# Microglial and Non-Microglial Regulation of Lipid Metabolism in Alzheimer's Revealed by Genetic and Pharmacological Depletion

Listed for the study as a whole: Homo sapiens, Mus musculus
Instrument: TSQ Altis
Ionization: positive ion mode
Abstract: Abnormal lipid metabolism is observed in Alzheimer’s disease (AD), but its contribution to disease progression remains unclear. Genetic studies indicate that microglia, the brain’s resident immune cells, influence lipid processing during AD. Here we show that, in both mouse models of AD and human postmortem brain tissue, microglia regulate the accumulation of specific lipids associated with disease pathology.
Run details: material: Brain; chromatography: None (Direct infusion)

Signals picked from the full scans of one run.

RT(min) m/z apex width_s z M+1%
0.50 966.6 2.8e5 17 - -
0.50 656.0 2.5e5 13 - -
0.50 668.0 2.5e5 7 - -
0.50 980.2 2.4e5 6 - -
0.50 976.1 2.1e5 5 - -
0.51 941.8 2.8e5 6 - -
0.51 986.0 1.7e5 7 - -
0.52 948.8 2.8e5 7 - -
0.52 609.9 2.1e5 6 - -
0.52 953.5 2.1e5 15 - -
0.52 941.0 2.1e5 4 - -
0.52 995.8 2.0e5 3 - -
0.53 959.5 3.0e5 19 - -
0.53 973.5 2.7e5 32 - -
0.53 964.5 2.6e5 16 - -
0.53 965.0 2.6e5 7 - -
0.53 951.0 2.4e5 6 - -
0.53 967.9 2.3e5 4 - -
0.54 915.0 3.0e5 7 - -
0.54 925.6 2.9e5 23 - -
0.54 996.5 2.8e5 20 1 86
0.54 993.5 2.8e5 17 - -
0.54 991.3 2.5e5 6 - -
0.54 949.4 2.4e5 6 - -
0.54 998.8 2.2e5 4 - -
0.54 950.0 2.5e5 12 - -
0.55 615.4 2.8e5 26 - -
0.56 878.1 3.0e5 6 - -
0.56 999.4 2.5e5 18 - -
0.57 866.2 2.5e5 4 - -
0.57 889.8 2.3e5 3 - -
0.57 959.7 2.2e5 8 - -
0.58 953.8 2.5e5 15 - -
0.58 983.2 2.1e5 5 - -
0.58 881.1 2.0e5 5 - -
0.59 924.6 2.9e5 8 - -
0.59 923.2 2.8e5 5 - -
0.59 961.5 2.8e5 9 1 86
0.59 541.6 3.0e5 4 - -
0.59 986.6 2.8e5 34 - -
0.59 893.0 2.8e5 6 - -
0.59 994.5 2.6e5 22 - -
0.60 918.0 3.0e5 5 - -
0.60 923.8 2.9e5 3 - -
0.60 706.9 2.7e5 7 - -
0.61 716.1 3.0e5 3 - -
0.61 645.8 2.7e5 7 - -
0.61 953.1 2.6e5 7 - -
0.61 944.1 2.5e5 4 - -
0.61 906.2 2.3e5 12 - -
0.61 998.0 2.1e5 4 - -
0.62 891.3 3.0e5 20 - -
0.62 975.8 2.3e5 5 - -
0.63 918.6 3.0e5 10 - -
0.63 542.8 2.8e5 6 - -
0.63 877.0 2.7e5 5 - -
0.63 961.1 2.7e5 5 - -
0.63 610.6 2.5e5 4 - -
0.64 687.8 3.0e5 5 - -
0.64 912.7 2.9e5 15 - -
0.64 660.0 2.9e5 4 - -
0.64 983.6 2.8e5 15 - -
0.64 965.6 2.8e5 28 - -
0.64 933.3 2.6e5 4 - -
0.64 858.3 2.4e5 3 - -
0.64 896.0 2.3e5 7 - -
0.64 963.0 2.2e5 8 - -
0.64 955.2 2.2e5 6 - -
0.64 989.9 1.8e5 4 - -
0.64 949.5 2.8e5 14 - -
0.65 703.0 2.9e5 5 - -
0.65 963.5 2.9e5 25 - -
0.65 980.5 2.8e5 11 - -
0.65 721.7 2.8e5 4 - -
0.65 975.4 2.8e5 23 - -
0.65 666.9 2.8e5 5 - -
0.65 859.0 2.6e5 5 - -
0.66 926.6 3.0e5 27 - -
0.66 643.5 2.9e5 23 - -
0.66 960.2 2.6e5 18 - -
0.66 924.8 2.4e5 4 - -
0.66 889.8 2.3e5 3 - -
0.66 984.6 2.1e5 2 - -
0.68 874.8 2.8e5 8 - -
0.68 972.5 2.5e5 4 - -
0.69 964.3 2.8e5 7 - -
0.69 992.5 2.7e5 26 - -
0.69 672.7 2.7e5 3 - -
0.69 961.9 2.5e5 6 - -
0.69 961.5 2.5e5 6 - -
0.69 969.3 2.4e5 7 - -
0.70 974.9 3.0e5 6 - -
0.70 971.5 2.8e5 295 - -
0.70 883.8 2.7e5 8 - -
0.70 856.2 2.6e5 7 - -
0.71 708.2 2.9e5 5 - -
0.71 678.2 2.8e5 7 - -
0.71 885.1 2.4e5 4 - -
0.71 920.0 2.1e5 4 - -
0.72 625.8 3.0e5 3 - -
0.72 917.0 2.8e5 11 - -
0.72 907.1 2.8e5 14 - -
0.73 533.7 3.0e5 3 - -
0.73 981.6 3.0e5 30 - -
0.73 950.0 2.0e5 4 - -
0.74 919.3 2.8e5 9 - -
0.74 957.0 2.6e5 11 - -
0.74 985.0 2.3e5 2 - -
0.74 965.2 2.2e5 6 - -
0.74 845.0 1.8e5 4 - -
0.74 579.9 3.0e5 3 - -
0.74 672.3 2.9e5 4 - -
0.74 876.2 2.6e5 5 - -
0.74 715.9 2.6e5 11 - -
0.74 757.8 2.4e5 5 - -
0.75 970.3 3.0e5 268 - -
0.75 980.7 2.4e5 7 - -
0.75 978.9 2.0e5 5 - -
0.76 713.7 3.0e5 261 - -
0.76 520.2 2.9e5 22 - -
0.76 975.7 2.9e5 3 - -
0.76 656.1 2.8e5 8 - -
0.76 901.0 2.7e5 5 - -
0.77 904.2 2.9e5 13 - -
0.77 993.2 2.6e5 4 - -
0.77 918.0 2.4e5 7 - -
0.78 928.3 2.8e5 5 - -
0.78 963.5 2.5e5 279 - -
0.78 991.5 2.5e5 8 - -
0.78 969.3 2.4e5 6 - -
0.78 993.9 2.1e5 3 - -
0.79 623.2 3.0e5 4 - -
0.79 641.8 3.0e5 10 - -
0.79 956.0 2.4e5 8 - -
0.79 964.6 2.7e5 15 - -
0.79 960.9 2.3e5 7 - -
0.79 996.2 2.2e5 5 - -
0.80 676.8 3.0e5 6 - -
0.80 671.8 2.7e5 7 - -
0.80 986.2 2.0e5 5 - -
0.81 953.5 2.8e5 11 - -
0.81 890.1 2.6e5 7 - -
0.83 719.1 2.9e5 253 - -
0.83 974.2 2.8e5 9 - -
0.83 620.2 2.8e5 9 - -
0.83 976.1 2.6e5 10 - -
0.83 985.2 2.4e5 7 - -
0.83 985.7 2.3e5 8 - -
0.84 714.4 2.9e5 10 - -
0.84 939.3 2.8e5 7 - -
0.84 626.9 2.9e5 9 - -
0.84 720.1 2.8e5 3 - -
0.84 851.9 2.7e5 8 - -
0.85 955.2 2.9e5 12 - -
0.85 886.9 2.7e5 5 - -
0.86 924.5 2.9e5 14 - -
0.86 560.1 2.7e5 10 - -
0.86 526.8 2.7e5 3 - -
0.87 587.6 3.0e5 5 - -
0.87 933.6 2.7e5 270 - -
0.87 883.8 2.3e5 3 - -
0.88 923.7 2.6e5 254 - -
0.88 901.0 2.1e5 5 - -
0.89 676.7 3.0e5 3 - -
0.89 667.8 3.0e5 6 - -
0.89 974.6 2.8e5 23 - -
0.89 992.4 2.7e5 255 - -
0.89 984.0 2.6e5 8 - -
0.90 625.9 2.9e5 249 - -
0.90 874.0 2.8e5 3 - -
0.90 997.5 2.5e5 254 - -
0.90 883.3 3.0e5 4 - -
0.90 698.9 2.6e5 5 - -
0.91 622.0 2.9e5 9 - -
0.91 968.6 2.8e5 33 - -
0.91 963.9 2.8e5 249 - -
0.91 967.4 2.7e5 251 - -
0.91 893.2 2.6e5 9 - -
0.91 965.5 2.3e5 256 - -
0.92 904.0 3.0e5 8 - -
0.92 966.5 2.5e5 277 - -
0.93 987.6 2.9e5 261 - -
0.93 642.9 2.8e5 258 - -
0.93 714.8 2.8e5 6 - -
0.93 991.6 2.6e5 7 - -
0.93 935.6 2.6e5 271 - -
0.93 995.2 2.3e5 6 - -
0.94 608.5 2.8e5 8 - -
0.94 978.3 2.6e5 260 - -
0.94 912.0 2.5e5 250 - -
0.94 897.2 2.5e5 261 - -
0.94 975.5 2.5e5 266 - -
0.95 956.5 3.0e5 259 - -
0.95 954.2 2.6e5 10 - -
0.95 954.6 2.9e5 250 - -
0.95 924.3 2.6e5 5 - -
0.96 993.4 3.0e5 261 1 98
0.96 665.9 3.0e5 246 - -
0.96 666.6 2.9e5 263 - -
0.96 622.9 2.8e5 252 - -
